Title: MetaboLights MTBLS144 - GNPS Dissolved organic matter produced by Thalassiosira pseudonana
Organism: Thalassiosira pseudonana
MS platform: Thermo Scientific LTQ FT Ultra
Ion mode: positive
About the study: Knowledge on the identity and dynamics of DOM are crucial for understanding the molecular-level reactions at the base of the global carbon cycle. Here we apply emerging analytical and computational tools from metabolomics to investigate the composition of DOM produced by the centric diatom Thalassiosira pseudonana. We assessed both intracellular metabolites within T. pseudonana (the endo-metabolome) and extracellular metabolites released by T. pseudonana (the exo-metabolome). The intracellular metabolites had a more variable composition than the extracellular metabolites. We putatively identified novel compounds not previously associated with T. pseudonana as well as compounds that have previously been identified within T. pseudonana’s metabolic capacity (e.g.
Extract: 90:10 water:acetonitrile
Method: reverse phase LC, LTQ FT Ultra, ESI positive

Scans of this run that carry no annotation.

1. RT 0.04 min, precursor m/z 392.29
149.028,100.0 / 150.015,4.7 / 166.957,23.9 / 260.039,2.3 / 278.911,20.2 / 280.106,1.9

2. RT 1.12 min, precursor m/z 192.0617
144.972,19.7 / 146.022,1.5 / 147.097,1.8 / 149.930,100.0 / 150.987,78.6 / 155.031,2.7 / 155.906,3.5 / 167.914,1.0

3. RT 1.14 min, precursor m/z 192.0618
136.114,1.5 / 144.959,11.6 / 147.158,1.0 / 149.946,44.2 / 150.993,100.0 / 155.000,2.4 / 155.990,2.8

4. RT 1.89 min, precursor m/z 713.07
337.704,14.8 / 392.291,18.0 / 441.652,38.4 / 443.211,39.2 / 443.996,29.4 / 444.916,100.0 / 445.665,30.7 / 446.879,26.9 / 495.106,27.1 / 495.977,28.3 / 496.937,71.0 / 497.813,41.6 / 498.385,47.7 / 499.868,31.8

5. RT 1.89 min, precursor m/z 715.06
442.419,17.0 / 443.204,40.3 / 444.089,61.3 / 445.175,100.0 / 446.368,47.7 / 447.046,52.5 / 447.797,18.5 / 496.090,28.4 / 497.332,70.7 / 498.034,18.6 / 498.652,13.7 / 499.469,60.9 / 500.216,64.3 / 502.322,19.5

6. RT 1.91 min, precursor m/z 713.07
389.672,16.3 / 440.373,21.5 / 441.803,23.7 / 443.487,59.1 / 444.692,86.9 / 445.396,37.7 / 446.444,29.9 / 495.047,22.8 / 496.145,54.3 / 497.002,33.5 / 497.796,100.0 / 498.750,34.2 / 499.406,15.9 / 500.141,22.2

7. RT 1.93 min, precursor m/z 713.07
337.684,16.2 / 441.329,22.6 / 442.322,46.3 / 443.181,49.1 / 444.122,55.8 / 444.821,100.0 / 446.398,15.3 / 446.953,40.8 / 494.804,23.1 / 496.608,58.6 / 497.386,42.6 / 498.270,48.8 / 499.377,60.4 / 500.296,16.6

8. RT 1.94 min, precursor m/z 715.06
442.000,23.7 / 442.819,46.9 / 444.405,81.9 / 445.006,76.8 / 445.757,82.0 / 446.852,100.0 / 495.603,25.1 / 496.491,33.3 / 497.454,46.0 / 498.230,70.3 / 498.807,47.0 / 499.435,41.8 / 500.137,40.3 / 660.374,24.2

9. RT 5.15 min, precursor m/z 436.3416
148.994,10.1 / 167.051,1.5 / 260.153,2.1 / 260.913,1.4 / 278.943,4.9 / 288.766,2.4 / 391.033,100.0 / 394.929,1.0 / 395.679,1.4

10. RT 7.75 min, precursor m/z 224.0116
105.133,1.8 / 149.116,2.8 / 151.166,3.3 / 162.127,1.3 / 164.965,1.6 / 176.955,5.5 / 178.034,10.4 / 179.070,2.3 / 180.050,2.3 / 181.074,5.5 / 181.855,11.6 / 182.913,100.0 / 183.794,3.1 / 194.948,3.4

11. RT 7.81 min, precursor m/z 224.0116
105.094,3.5 / 111.060,2.6 / 133.109,1.3 / 149.010,1.5 / 151.094,1.9 / 177.078,7.8 / 178.027,10.7 / 179.223,7.1 / 180.050,1.6 / 181.054,4.0 / 182.005,12.6 / 182.929,100.0 / 183.874,5.3 / 197.203,1.6

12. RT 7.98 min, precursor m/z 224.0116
105.038,1.5 / 149.093,4.2 / 151.176,4.1 / 169.095,1.3 / 177.026,8.5 / 177.996,11.9 / 178.961,1.4 / 180.044,1.7 / 180.855,5.4 / 181.925,13.0 / 182.902,100.0 / 183.988,3.5 / 188.107,1.6 / 200.970,1.7

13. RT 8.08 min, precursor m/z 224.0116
88.974,1.3 / 149.042,2.6 / 151.002,1.6 / 163.139,2.0 / 166.889,1.9 / 177.030,4.3 / 177.988,10.7 / 178.951,4.2 / 181.026,3.7 / 182.039,14.2 / 182.870,100.0 / 183.984,4.5 / 194.898,1.4 / 200.877,3.3

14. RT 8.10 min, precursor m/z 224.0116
105.136,2.8 / 139.141,1.5 / 143.146,1.5 / 145.167,1.9 / 149.062,3.3 / 150.990,2.8 / 177.127,3.3 / 178.038,10.4 / 179.119,2.1 / 180.945,3.2 / 181.968,12.5 / 182.894,100.0 / 194.963,2.2 / 200.888,3.2

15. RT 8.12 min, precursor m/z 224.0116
104.980,2.1 / 149.143,2.6 / 150.855,1.1 / 177.066,8.9 / 178.113,10.8 / 179.022,4.7 / 180.055,1.6 / 181.133,4.2 / 182.014,10.5 / 182.946,100.0 / 183.835,2.2 / 191.951,1.6 / 195.129,1.7

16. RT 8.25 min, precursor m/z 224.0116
105.117,3.0 / 133.118,1.7 / 135.097,1.5 / 163.043,1.3 / 177.066,5.8 / 177.993,12.4 / 179.022,1.2 / 180.021,1.3 / 181.094,2.2 / 181.927,18.2 / 182.951,100.0 / 183.935,2.5 / 195.188,1.4 / 200.969,1.3

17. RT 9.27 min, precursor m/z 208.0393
118.939,2.6 / 145.149,9.5 / 147.138,6.6 / 151.045,21.1 / 161.009,100.0 / 161.981,8.7 / 162.976,8.6 / 165.062,11.7 / 165.963,33.3 / 166.973,76.5 / 167.956,11.7 / 177.876,2.6 / 178.887,8.2 / 180.827,2.6

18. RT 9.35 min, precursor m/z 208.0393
127.132,15.4 / 133.063,8.7 / 145.015,7.4 / 147.026,4.8 / 149.139,2.8 / 151.025,15.8 / 161.035,91.5 / 162.027,15.8 / 165.182,8.2 / 165.935,18.1 / 166.884,100.0 / 167.985,3.2 / 173.213,1.9 / 179.198,6.1

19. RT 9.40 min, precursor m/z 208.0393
123.123,1.3 / 133.154,18.0 / 133.905,3.4 / 147.120,6.2 / 149.003,3.1 / 151.052,22.8 / 161.000,92.1 / 161.884,11.3 / 163.120,1.8 / 165.137,7.4 / 166.059,22.1 / 166.915,100.0 / 167.995,10.3 / 178.916,6.6

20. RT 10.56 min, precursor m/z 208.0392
89.117,6.5 / 119.092,3.8 / 127.087,94.5 / 127.868,2.1 / 131.062,4.8 / 132.855,5.0 / 149.151,5.7 / 160.950,67.3 / 161.947,5.0 / 163.096,10.2 / 165.008,4.1 / 166.001,21.2 / 166.872,100.0 / 168.045,5.0

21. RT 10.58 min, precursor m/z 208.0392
127.112,100.0 / 131.155,2.4 / 145.120,3.1 / 149.191,3.9 / 151.066,6.6 / 161.021,77.8 / 162.110,3.8 / 163.032,4.5 / 165.136,5.6 / 166.143,23.5 / 166.896,86.9 / 175.174,4.2 / 178.133,3.1 / 179.032,4.9

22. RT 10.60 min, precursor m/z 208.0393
100.122,3.5 / 127.096,90.9 / 131.006,5.8 / 149.008,3.1 / 151.119,3.4 / 160.984,53.8 / 161.955,5.0 / 162.987,3.4 / 165.144,3.5 / 166.104,17.0 / 166.851,100.0 / 168.090,4.7 / 171.103,2.1 / 184.080,2.3

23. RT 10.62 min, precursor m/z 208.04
73.083,2.5 / 89.012,9.3 / 127.113,100.0 / 152.059,2.9 / 160.966,50.0 / 161.946,8.8 / 163.053,6.1 / 165.010,6.3 / 165.968,26.3 / 166.828,93.7 / 171.840,4.2 / 177.905,5.7 / 179.069,13.7 / 180.099,2.7

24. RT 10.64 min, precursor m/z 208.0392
100.115,1.2 / 127.096,80.5 / 153.081,2.5 / 160.957,49.1 / 162.062,1.6 / 164.908,2.1 / 165.965,19.5 / 166.911,100.0 / 167.878,2.9 / 180.111,1.0

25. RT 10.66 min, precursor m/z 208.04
83.000,3.6 / 100.113,2.7 / 125.122,3.8 / 127.149,100.0 / 131.127,2.7 / 133.067,5.9 / 145.172,4.0 / 151.117,13.3 / 152.067,2.8 / 160.918,58.1 / 163.114,3.9 / 164.952,4.3 / 166.976,69.5 / 175.186,2.6

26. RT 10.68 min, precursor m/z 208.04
103.006,1.6 / 127.116,100.0 / 130.992,4.2 / 145.057,2.1 / 160.946,41.9 / 162.015,7.1 / 162.921,1.8 / 164.928,1.6 / 166.003,24.3 / 166.923,78.2 / 175.795,1.6 / 178.993,3.1 / 189.125,1.0

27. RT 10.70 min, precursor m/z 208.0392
73.054,3.2 / 127.145,100.0 / 133.114,4.3 / 144.928,3.5 / 151.126,9.4 / 151.890,2.2 / 161.009,35.9 / 162.033,2.9 / 163.119,5.2 / 164.979,2.2 / 166.969,53.3 / 174.130,1.8 / 174.958,1.9 / 179.928,1.8

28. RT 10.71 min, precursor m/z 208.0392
100.106,2.9 / 127.124,100.0 / 131.023,11.9 / 133.149,8.0 / 147.152,4.1 / 149.195,1.3 / 152.192,1.1 / 160.968,45.8 / 163.027,4.1 / 164.182,2.4 / 166.070,15.2 / 166.969,63.2 / 179.069,1.3 / 184.093,2.9

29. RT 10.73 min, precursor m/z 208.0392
100.053,2.1 / 105.923,1.6 / 127.108,100.0 / 131.130,6.4 / 135.110,1.8 / 145.071,5.9 / 149.084,4.3 / 151.055,11.0 / 160.961,35.0 / 162.143,5.4 / 162.920,1.8 / 166.029,21.1 / 166.894,65.2 / 167.982,3.0

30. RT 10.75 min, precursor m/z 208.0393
73.023,1.6 / 127.108,100.0 / 131.103,2.4 / 132.935,8.0 / 151.138,5.2 / 160.984,28.3 / 162.950,3.8 / 166.101,19.6 / 166.939,64.5 / 168.010,2.6 / 179.056,5.7 / 182.146,2.5

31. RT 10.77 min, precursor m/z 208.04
100.114,1.2 / 127.129,100.0 / 131.091,2.2 / 133.133,3.3 / 151.027,7.5 / 160.948,33.7 / 162.983,4.9 / 164.928,4.3 / 165.930,7.2 / 166.841,58.8 / 183.782,1.1

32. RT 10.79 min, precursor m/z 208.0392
89.063,2.7 / 127.147,100.0 / 133.170,1.9 / 143.034,1.2 / 148.862,1.2 / 151.111,7.7 / 161.008,33.5 / 162.019,2.2 / 163.061,3.5 / 165.122,1.6 / 165.922,18.6 / 166.888,45.5 / 168.199,2.5 / 171.147,1.2

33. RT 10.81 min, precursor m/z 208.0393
98.020,1.1 / 126.067,1.4 / 127.140,100.0 / 133.046,1.1 / 147.179,1.2 / 151.046,3.9 / 160.972,34.2 / 162.125,3.6 / 163.078,3.6 / 163.991,3.1 / 165.048,1.2 / 165.935,16.0 / 166.838,51.7 / 178.994,1.1

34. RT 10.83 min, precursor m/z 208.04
83.086,1.6 / 101.105,1.5 / 127.155,100.0 / 131.036,2.4 / 145.071,1.6 / 149.075,1.7 / 151.086,6.0 / 151.961,3.5 / 154.081,1.8 / 160.955,29.7 / 163.912,1.9 / 166.079,11.9 / 166.902,49.0 / 184.000,1.3

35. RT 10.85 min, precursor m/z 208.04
89.120,2.1 / 100.092,2.9 / 122.043,1.5 / 127.132,100.0 / 133.149,3.5 / 145.090,2.8 / 151.127,7.4 / 161.029,23.8 / 161.905,1.4 / 162.998,4.1 / 166.107,15.0 / 166.916,42.7 / 168.111,1.3 / 181.206,1.4

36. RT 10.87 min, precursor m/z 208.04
127.152,100.0 / 133.027,3.3 / 137.160,1.8 / 145.143,1.9 / 151.135,3.3 / 152.196,1.7 / 160.958,24.9 / 162.109,2.6 / 162.794,2.1 / 165.986,10.9 / 166.818,51.8 / 175.193,2.3 / 179.049,2.8 / 180.140,3.3

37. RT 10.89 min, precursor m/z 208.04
127.105,100.0 / 133.109,3.7 / 151.151,1.7 / 161.001,15.8 / 162.146,1.6 / 162.973,2.1 / 164.917,1.7 / 165.978,6.9 / 166.815,30.9 / 175.805,1.2

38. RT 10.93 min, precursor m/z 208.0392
127.168,100.0 / 133.088,1.7 / 147.126,1.2 / 149.151,1.0 / 151.106,2.8 / 161.093,16.1 / 163.161,2.0 / 165.189,1.7 / 165.967,3.5 / 166.862,32.4 / 167.980,1.2 / 180.006,1.3

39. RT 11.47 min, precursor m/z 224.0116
149.069,2.9 / 167.083,10.7 / 168.058,1.0 / 177.172,2.3 / 180.997,1.7 / 181.959,11.5 / 182.911,100.0 / 183.885,5.5 / 195.831,1.4 / 200.880,3.0

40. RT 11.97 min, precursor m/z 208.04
109.088,3.5 / 127.126,81.4 / 131.125,4.7 / 133.170,11.9 / 145.068,4.4 / 151.034,20.9 / 160.926,34.5 / 161.985,8.0 / 163.042,5.7 / 165.118,3.1 / 165.959,25.7 / 166.855,100.0 / 177.964,6.5 / 189.046,3.3

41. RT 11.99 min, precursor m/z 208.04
99.919,3.9 / 135.998,2.3 / 139.115,1.7 / 149.164,4.7 / 151.094,25.7 / 160.989,44.2 / 161.941,5.7 / 163.837,4.7 / 165.046,2.2 / 166.029,17.8 / 166.936,100.0 / 167.903,2.4 / 175.864,4.5 / 179.053,5.2

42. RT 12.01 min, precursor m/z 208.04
127.165,90.3 / 130.932,4.0 / 133.153,16.3 / 134.173,3.3 / 146.841,2.1 / 149.171,4.5 / 151.025,29.4 / 152.077,5.1 / 160.994,54.4 / 162.039,8.7 / 163.174,5.9 / 166.015,25.9 / 166.888,100.0 / 179.092,4.1

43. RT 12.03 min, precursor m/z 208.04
83.013,2.5 / 102.089,2.0 / 127.147,100.0 / 133.140,19.3 / 145.006,7.9 / 151.070,35.1 / 155.182,2.3 / 160.980,70.5 / 162.873,2.6 / 164.029,4.0 / 166.136,37.3 / 166.869,95.3 / 175.147,1.8 / 178.952,3.7

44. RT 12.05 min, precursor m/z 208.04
89.112,12.4 / 127.154,70.6 / 133.106,14.4 / 140.078,2.1 / 145.153,8.1 / 151.062,16.9 / 151.946,9.5 / 161.010,45.8 / 163.099,9.1 / 165.030,5.2 / 165.977,21.7 / 166.830,100.0 / 178.161,3.5 / 179.012,3.1

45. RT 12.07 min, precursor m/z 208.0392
73.040,3.5 / 99.923,5.9 / 127.100,81.1 / 140.069,2.3 / 145.158,4.6 / 151.120,23.5 / 152.178,4.4 / 157.012,1.8 / 160.962,34.6 / 162.080,5.1 / 163.144,3.5 / 166.046,24.6 / 166.865,100.0 / 180.123,3.3

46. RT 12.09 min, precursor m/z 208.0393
127.144,78.9 / 132.147,1.8 / 145.169,14.0 / 151.064,22.3 / 152.056,7.0 / 160.989,32.2 / 162.213,2.6 / 162.990,3.5 / 165.077,3.7 / 166.068,13.8 / 166.863,100.0 / 167.958,3.3 / 175.063,3.2 / 179.198,5.1

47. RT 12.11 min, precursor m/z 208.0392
126.161,3.3 / 127.138,68.5 / 131.030,3.9 / 133.099,18.0 / 147.084,4.6 / 149.008,2.2 / 151.094,25.0 / 152.195,2.4 / 160.913,40.2 / 162.119,3.1 / 163.051,3.1 / 165.014,4.0 / 166.035,28.8 / 166.823,100.0

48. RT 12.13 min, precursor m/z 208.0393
89.081,18.1 / 107.002,6.4 / 114.837,2.5 / 127.161,72.9 / 131.069,3.0 / 133.049,20.6 / 145.093,5.9 / 147.124,5.2 / 151.124,24.5 / 161.038,46.6 / 162.942,5.3 / 166.102,35.7 / 166.893,100.0 / 178.859,3.5

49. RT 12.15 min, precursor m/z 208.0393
89.121,27.2 / 106.880,4.1 / 131.154,6.0 / 133.161,22.0 / 133.871,2.5 / 145.109,11.7 / 151.008,45.5 / 161.030,59.0 / 161.902,4.3 / 164.038,5.2 / 165.140,4.7 / 166.093,34.3 / 166.890,100.0 / 180.861,5.7

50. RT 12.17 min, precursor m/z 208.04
90.084,3.3 / 127.113,86.6 / 133.051,22.3 / 145.058,9.8 / 151.182,41.4 / 152.064,2.9 / 160.966,55.2 / 162.021,10.5 / 163.078,4.9 / 165.175,2.6 / 165.974,33.4 / 166.797,100.0 / 178.859,5.7 / 181.058,4.6

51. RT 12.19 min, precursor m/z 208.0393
89.077,43.7 / 116.912,3.6 / 127.118,89.2 / 130.983,6.5 / 133.025,38.8 / 146.155,5.1 / 151.104,55.0 / 161.018,49.9 / 162.086,8.0 / 163.030,3.4 / 165.139,9.8 / 165.956,30.1 / 166.901,100.0 / 179.096,5.6

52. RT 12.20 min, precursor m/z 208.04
89.060,24.0 / 127.161,71.9 / 130.958,2.4 / 133.047,30.0 / 145.138,17.4 / 151.091,40.0 / 151.910,9.4 / 161.025,48.9 / 162.039,3.6 / 163.095,3.2 / 164.027,2.2 / 165.023,4.6 / 166.016,22.2 / 166.835,100.0

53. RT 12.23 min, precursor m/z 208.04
89.100,31.6 / 127.149,62.7 / 133.062,49.3 / 134.157,3.6 / 137.983,2.2 / 145.011,18.9 / 151.087,51.3 / 152.135,2.7 / 161.047,54.2 / 162.042,4.9 / 165.010,6.3 / 165.991,22.2 / 166.845,100.0 / 178.969,2.3

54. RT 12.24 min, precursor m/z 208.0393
73.106,3.3 / 89.120,34.5 / 127.089,69.9 / 131.046,4.1 / 133.017,53.1 / 137.165,4.3 / 145.149,24.3 / 151.039,81.0 / 160.966,62.5 / 163.184,3.6 / 165.163,3.3 / 166.010,39.1 / 166.879,100.0 / 179.028,8.1

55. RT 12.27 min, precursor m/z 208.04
89.067,45.7 / 107.117,3.4 / 127.110,58.3 / 133.151,42.6 / 134.141,8.1 / 144.992,16.9 / 151.112,48.1 / 161.050,58.0 / 161.898,4.7 / 162.979,6.7 / 165.999,31.8 / 166.830,100.0 / 168.076,3.5 / 175.167,3.2

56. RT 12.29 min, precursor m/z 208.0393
89.120,47.0 / 100.120,6.7 / 127.131,69.5 / 133.097,51.2 / 145.040,20.1 / 151.151,68.7 / 151.949,5.4 / 160.943,31.9 / 162.140,4.4 / 163.019,4.3 / 166.023,21.5 / 166.810,100.0 / 168.094,4.0 / 175.119,4.2

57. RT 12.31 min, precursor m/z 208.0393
89.124,46.6 / 127.085,53.2 / 133.052,51.1 / 145.147,19.1 / 151.036,55.2 / 152.036,5.1 / 161.022,45.8 / 162.157,3.8 / 163.035,11.2 / 165.099,4.2 / 166.053,24.8 / 166.879,100.0 / 173.068,4.4 / 175.956,3.8

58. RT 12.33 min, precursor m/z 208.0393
89.091,60.3 / 101.043,2.4 / 131.048,8.4 / 133.097,65.4 / 145.102,24.0 / 151.050,100.0 / 152.140,7.0 / 161.025,51.8 / 162.040,3.3 / 163.026,7.2 / 165.204,4.4 / 166.107,26.0 / 166.883,95.7 / 179.069,2.3

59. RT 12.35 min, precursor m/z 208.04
127.140,61.8 / 131.145,3.0 / 133.096,42.4 / 134.177,3.0 / 145.025,23.9 / 150.998,68.6 / 151.988,4.3 / 154.030,5.2 / 161.113,36.3 / 161.925,4.5 / 163.080,4.9 / 165.998,30.5 / 166.902,100.0 / 179.049,3.4

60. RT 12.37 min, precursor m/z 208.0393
89.066,55.9 / 90.123,3.2 / 127.090,74.1 / 133.047,41.5 / 145.192,19.8 / 147.144,3.6 / 151.029,69.6 / 160.996,43.2 / 162.065,5.1 / 162.964,3.6 / 165.183,6.1 / 165.966,16.5 / 166.955,100.0 / 167.973,4.3

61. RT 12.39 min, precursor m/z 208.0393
72.063,1.9 / 89.039,63.6 / 100.131,2.3 / 127.143,65.2 / 131.155,4.9 / 133.058,57.6 / 151.015,100.0 / 161.026,51.6 / 161.984,7.2 / 162.973,9.2 / 164.031,1.8 / 165.150,9.9 / 165.934,21.8 / 166.864,88.3

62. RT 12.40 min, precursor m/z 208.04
127.089,67.0 / 131.090,4.3 / 133.122,53.2 / 133.981,4.4 / 145.066,31.5 / 151.051,74.9 / 152.003,8.1 / 161.018,48.1 / 162.088,7.7 / 163.008,7.3 / 165.125,7.5 / 166.054,34.2 / 166.870,100.0 / 179.145,4.0

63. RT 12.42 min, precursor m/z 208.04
119.085,2.3 / 127.124,66.7 / 133.094,47.6 / 134.012,5.0 / 144.966,26.1 / 151.017,76.7 / 160.980,34.5 / 162.123,3.1 / 163.014,6.5 / 165.083,8.3 / 165.977,16.5 / 166.860,100.0 / 168.015,2.6 / 179.135,5.4

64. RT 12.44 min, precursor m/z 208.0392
131.153,3.6 / 133.124,39.7 / 145.079,17.5 / 146.079,3.7 / 149.024,3.3 / 151.016,71.0 / 152.114,6.3 / 152.978,4.2 / 161.004,83.3 / 163.015,8.8 / 166.061,31.6 / 166.930,100.0 / 167.923,6.2 / 183.919,4.4

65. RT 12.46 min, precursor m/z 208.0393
127.157,80.1 / 131.085,5.1 / 133.139,36.0 / 136.135,4.1 / 145.122,27.7 / 148.113,2.6 / 151.180,60.4 / 157.061,3.0 / 161.038,34.1 / 163.024,11.4 / 163.977,3.4 / 165.091,4.8 / 166.089,31.3 / 166.961,100.0

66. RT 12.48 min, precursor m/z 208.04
127.098,58.0 / 131.074,2.9 / 133.078,35.6 / 133.937,4.3 / 150.959,30.5 / 151.974,8.7 / 161.051,33.0 / 162.068,2.0 / 163.127,5.1 / 165.213,5.5 / 166.038,38.5 / 166.886,100.0 / 167.983,4.1 / 176.219,2.4

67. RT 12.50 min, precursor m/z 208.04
89.079,32.3 / 107.064,4.0 / 127.124,48.0 / 133.055,18.3 / 145.137,11.4 / 147.057,2.8 / 149.055,4.9 / 151.010,38.9 / 152.138,4.6 / 160.985,50.3 / 165.216,3.4 / 166.002,28.9 / 166.869,100.0 / 178.135,2.9

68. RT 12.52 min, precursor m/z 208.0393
127.164,74.4 / 137.013,3.8 / 139.076,7.0 / 145.081,17.9 / 151.094,64.1 / 151.840,9.5 / 160.919,67.4 / 161.966,2.5 / 163.003,7.0 / 165.163,7.0 / 166.035,42.8 / 166.879,100.0 / 179.138,4.3 / 183.872,3.2

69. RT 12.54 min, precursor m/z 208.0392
89.043,24.7 / 131.141,4.9 / 133.111,24.0 / 143.053,3.3 / 145.088,9.2 / 147.052,4.9 / 149.099,8.5 / 151.052,30.4 / 161.004,52.1 / 162.069,3.1 / 163.111,6.3 / 166.024,24.0 / 166.859,100.0 / 175.918,2.5

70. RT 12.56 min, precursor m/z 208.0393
73.103,2.8 / 87.009,3.7 / 127.137,63.8 / 133.057,19.6 / 146.092,5.3 / 151.095,32.1 / 160.933,53.7 / 163.052,2.5 / 165.055,3.7 / 166.125,29.1 / 167.009,100.0 / 167.790,2.5 / 179.120,4.2 / 186.208,3.5

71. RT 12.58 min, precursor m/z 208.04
89.065,17.9 / 125.111,3.5 / 127.142,73.0 / 131.083,7.7 / 133.087,17.5 / 145.043,4.6 / 149.161,5.0 / 151.045,27.7 / 151.976,3.2 / 161.141,35.9 / 163.036,7.6 / 164.976,6.8 / 166.034,26.5 / 166.875,100.0

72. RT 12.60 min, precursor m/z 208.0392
127.166,72.4 / 133.038,14.7 / 136.153,2.5 / 145.018,12.6 / 151.075,30.2 / 161.024,39.1 / 162.953,5.6 / 163.897,2.8 / 164.933,9.5 / 166.108,21.4 / 166.894,100.0 / 172.862,2.7 / 178.985,6.0 / 179.991,2.4

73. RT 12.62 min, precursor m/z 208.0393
89.083,13.3 / 127.114,59.3 / 132.073,2.0 / 134.080,2.1 / 144.967,5.7 / 149.194,2.8 / 151.055,27.0 / 152.177,3.7 / 161.006,35.4 / 162.137,4.4 / 163.042,4.3 / 165.984,36.6 / 166.920,100.0 / 167.931,4.0

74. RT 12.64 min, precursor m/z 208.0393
88.990,19.3 / 127.096,56.1 / 131.162,4.3 / 133.099,19.1 / 145.065,6.2 / 148.056,2.8 / 149.121,4.9 / 160.992,48.1 / 163.135,5.2 / 165.183,8.6 / 166.053,25.6 / 166.895,100.0 / 174.860,2.0 / 179.037,6.0

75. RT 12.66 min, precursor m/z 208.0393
127.122,63.7 / 133.118,21.0 / 143.036,2.3 / 150.031,5.1 / 151.169,18.0 / 152.097,3.8 / 154.007,2.4 / 160.958,49.2 / 162.027,2.1 / 162.997,3.6 / 165.969,32.9 / 166.892,100.0 / 174.837,1.7 / 179.105,6.0

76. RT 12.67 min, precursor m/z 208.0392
89.056,26.2 / 124.116,5.0 / 127.151,100.0 / 131.033,4.5 / 133.076,16.9 / 145.046,6.3 / 151.097,43.6 / 161.010,64.3 / 162.089,5.5 / 164.954,4.8 / 165.923,41.3 / 166.800,98.9 / 168.155,6.3 / 179.033,5.7

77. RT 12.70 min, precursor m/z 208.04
127.130,66.1 / 133.128,11.6 / 145.123,11.4 / 151.142,13.7 / 152.098,8.1 / 161.053,31.0 / 161.936,5.5 / 163.092,2.9 / 165.056,6.7 / 165.925,17.7 / 166.838,100.0 / 175.949,3.5 / 178.875,2.1 / 179.976,2.1

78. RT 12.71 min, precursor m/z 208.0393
89.103,17.2 / 127.163,51.3 / 131.083,2.0 / 133.134,18.8 / 139.066,2.6 / 145.175,2.1 / 151.164,22.8 / 161.016,30.6 / 162.024,6.4 / 163.166,1.7 / 165.166,3.0 / 166.017,39.9 / 166.850,100.0 / 179.124,3.8

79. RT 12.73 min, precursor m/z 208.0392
133.155,22.1 / 145.074,11.9 / 149.066,9.3 / 151.141,21.9 / 151.815,18.2 / 161.008,68.1 / 161.979,8.2 / 163.112,3.7 / 163.814,3.2 / 165.151,7.4 / 166.189,67.6 / 166.944,100.0 / 167.971,2.9 / 181.120,4.3

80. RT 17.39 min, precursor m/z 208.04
125.931,2.4 / 128.141,1.6 / 130.983,1.8 / 145.139,3.2 / 151.105,6.8 / 161.117,31.1 / 162.124,2.0 / 163.170,1.9 / 164.158,1.4 / 165.111,2.5 / 165.992,40.3 / 166.890,100.0 / 178.153,3.6 / 179.231,2.1

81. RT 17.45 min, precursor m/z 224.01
148.985,10.7 / 164.033,1.9 / 177.093,2.8 / 179.018,1.5 / 180.022,1.3 / 181.999,16.1 / 182.970,100.0 / 184.025,2.0 / 191.956,1.4

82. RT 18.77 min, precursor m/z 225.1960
100.128,100.0 / 101.077,2.2 / 143.088,13.7 / 182.108,1.5 / 182.975,17.6 / 183.913,4.5

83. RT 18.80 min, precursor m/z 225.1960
100.121,100.0 / 101.056,1.2 / 143.131,12.8 / 182.886,20.6 / 183.925,7.3

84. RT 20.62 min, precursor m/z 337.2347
127.028,100.0 / 128.088,2.7 / 129.073,33.2 / 275.231,1.4 / 279.222,1.0 / 281.157,1.0 / 289.929,1.4 / 290.900,5.8 / 293.141,2.1 / 294.925,8.6 / 295.812,35.7 / 296.720,2.0

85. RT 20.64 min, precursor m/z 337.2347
127.015,100.0 / 128.129,6.4 / 129.017,36.4 / 207.074,1.5 / 248.182,1.6 / 256.279,2.5 / 278.987,1.5 / 290.920,7.1 / 294.917,5.1 / 295.708,22.1 / 296.792,4.7

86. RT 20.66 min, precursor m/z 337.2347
127.031,100.0 / 127.998,5.3 / 129.006,28.7 / 130.075,2.0 / 240.147,1.3 / 256.134,3.7 / 273.014,1.6 / 274.826,1.6 / 290.094,3.9 / 291.029,6.9 / 294.912,5.5 / 295.845,27.1 / 297.003,5.2

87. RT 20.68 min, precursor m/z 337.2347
127.032,100.0 / 127.987,5.8 / 129.032,31.6 / 253.237,1.7 / 278.172,1.5 / 289.880,3.1 / 290.951,8.1 / 292.039,1.6 / 293.163,1.5 / 294.815,7.5 / 295.805,38.3 / 296.822,1.9 / 300.820,2.5 / 307.063,1.3

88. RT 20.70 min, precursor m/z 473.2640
273.931,27.2 / 357.140,21.3 / 359.228,29.1 / 375.227,21.1 / 405.663,30.8 / 409.835,32.0 / 411.194,79.9 / 411.945,29.6 / 414.450,22.2 / 415.723,22.4 / 427.137,100.0 / 431.041,74.9 / 432.923,24.6 / 445.092,30.4

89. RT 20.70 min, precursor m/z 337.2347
127.053,100.0 / 128.133,5.0 / 129.045,30.5 / 277.103,3.0 / 279.290,1.4 / 288.991,1.4 / 290.092,1.5 / 290.902,13.5 / 294.934,12.8 / 295.742,39.2 / 296.940,3.6 / 301.222,3.5 / 310.108,2.6 / 312.812,1.4

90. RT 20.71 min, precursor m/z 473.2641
256.982,16.0 / 316.969,42.7 / 325.092,15.8 / 326.845,17.6 / 359.981,19.7 / 366.958,35.4 / 384.799,15.3 / 414.473,22.7 / 426.083,100.0 / 426.778,92.2 / 428.814,15.3 / 431.158,20.7 / 432.007,29.5 / 437.866,18.9

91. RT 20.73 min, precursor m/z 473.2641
295.203,38.1 / 316.997,23.1 / 324.831,100.0 / 333.064,48.4 / 340.779,20.6 / 382.050,46.1 / 397.117,36.0 / 405.047,70.7 / 413.971,48.7 / 428.248,33.1 / 429.156,36.0 / 431.350,59.1 / 436.414,52.5 / 436.934,38.9
